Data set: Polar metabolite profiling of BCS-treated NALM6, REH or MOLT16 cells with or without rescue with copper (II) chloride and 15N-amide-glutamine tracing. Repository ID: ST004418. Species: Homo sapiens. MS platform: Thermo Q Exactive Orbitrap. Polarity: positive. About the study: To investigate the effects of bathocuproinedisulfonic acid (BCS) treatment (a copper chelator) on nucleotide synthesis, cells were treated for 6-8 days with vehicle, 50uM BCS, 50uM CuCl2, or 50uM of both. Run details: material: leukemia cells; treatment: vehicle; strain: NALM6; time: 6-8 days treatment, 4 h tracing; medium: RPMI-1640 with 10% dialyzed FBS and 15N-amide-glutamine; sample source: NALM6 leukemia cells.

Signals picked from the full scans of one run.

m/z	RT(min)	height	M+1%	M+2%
277.102	6.03	7.8e4	-	-
297.133	6.03	6.5e4	-	-
196.061	6.03	6.4e4	-	-
117.085	6.03	6.3e4	-	-
226.090	6.05	1.4e5	-	-
227.103	6.05	8.7e4	-	-
734.002	6.05	7.5e4	-	-
447.346	6.05	7.0e4	-	-
164.092	6.08	2.8e5	-	-
354.009	6.08	1.3e5	-	-
735.569	6.08	8.6e4	-	-
123.081	6.10	6.0e4	-	-
450.932	6.13	3.5e5	20	21
190.071	6.13	1.9e5	-	-
299.122	6.13	1.3e5	-	-
396.960	6.13	9.1e4	-	-
137.082	6.15	6.7e5	-	-
97.076	6.15	6.6e5	-	-
136.087	6.15	5.4e5	-	-
138.103	6.15	3.7e5	-	-
131.082	6.15	3.2e5	-	-
126.103	6.15	3.1e5	-	-
126.066	6.15	3.0e5	-	-
110.071	6.15	2.8e5	-	-
125.082	6.15	2.7e5	-	-
138.066	6.15	2.5e5	-	-
152.082	6.15	2.5e5	-	-
122.071	6.15	2.5e5	-	-
190.108	6.15	2.4e5	-	-
149.082	6.15	2.3e5	-	-
194.103	6.15	2.3e5	-	-
202.109	6.15	2.0e5	-	-
217.118	6.15	2.0e5	-	-
115.087	6.15	1.4e5	-	-
176.092	6.15	1.4e5	-	-
95.060	6.15	1.1e5	-	-
150.065	6.15	1.1e5	-	-
123.092	6.15	9.5e4	-	-
784.579	6.15	9.1e4	-	-
275.123	6.15	9.0e4	-	-
149.060	6.15	8.9e4	-	-
137.071	6.15	8.6e4	-	-
216.086	6.15	8.4e4	-	-
182.191	6.15	7.6e4	-	-
237.196	6.15	7.5e4	-	-
300.200	6.15	7.1e4	-	-
208.170	6.15	6.0e4	-	-
466.906	6.18	8.2e4	-	-
143.034	6.18	7.2e4	-	-
288.195	6.18	6.7e4	-	-
161.064	6.18	6.5e4	-	-
146.060	6.20	2.0e5	-	-
118.065	6.20	1.4e5	-	-
156.066	6.20	1.2e5	-	-
151.058	6.20	9.1e4	-	-
85.076	6.22	4.8e5	-	-
144.081	6.22	1.1e5	-	-
159.092	6.22	1.1e5	-	-
93.021	6.22	6.9e4	-	-
104.053	6.25	6.6e5	-	-
556.030	6.25	2.8e5	28	-
132.081	6.25	8.4e4	-	-
548.011	6.25	7.2e4	-	-
218.175	6.25	6.1e4	-	-
113.023	6.27	6.6e5	-	-
157.072	6.27	1.9e5	-	-
107.065	6.27	1.1e5	-	-
137.045	6.30	2.9e5	-	-
413.993	6.30	1.8e5	-	-
516.038	6.30	1.2e5	-	-
748.990	6.30	7.1e4	-	-
157.079	6.30	6.1e4	-	-
319.064	6.32	6.6e5	14	-
72.044	6.32	1.4e5	-	-
156.066	6.32	1.3e5	-	-
131.034	6.32	1.3e5	-	-
210.061	6.32	1.3e5	-	-
691.991	6.32	9.9e4	45	-
223.100	6.32	8.2e4	-	-
134.118	6.35	1.1e5	-	-
199.072	6.35	6.6e4	-	-
130.159	6.39	1.8e5	-	-
317.096	6.42	1.4e5	-	-
230.102	6.42	6.9e4	-	-
126.055	6.42	6.3e4	-	-
182.067	6.44	7.7e4	-	-
246.108	6.44	7.1e4	-	-
103.058	6.52	1.1e5	-	-
233.076	6.54	6.8e5	-	-
140.082	6.54	4.6e5	-	-
136.087	6.54	4.0e5	-	-
212.055	6.54	3.6e5	-	-
217.082	6.54	3.3e5	-	-
151.098	6.54	3.3e5	-	-
163.098	6.54	2.7e5	-	-
127.087	6.54	2.4e5	-	-
138.103	6.54	2.2e5	-	-
179.093	6.54	2.0e5	-	-
122.071	6.54	1.9e5	-	-
123.055	6.54	1.7e5	-	-
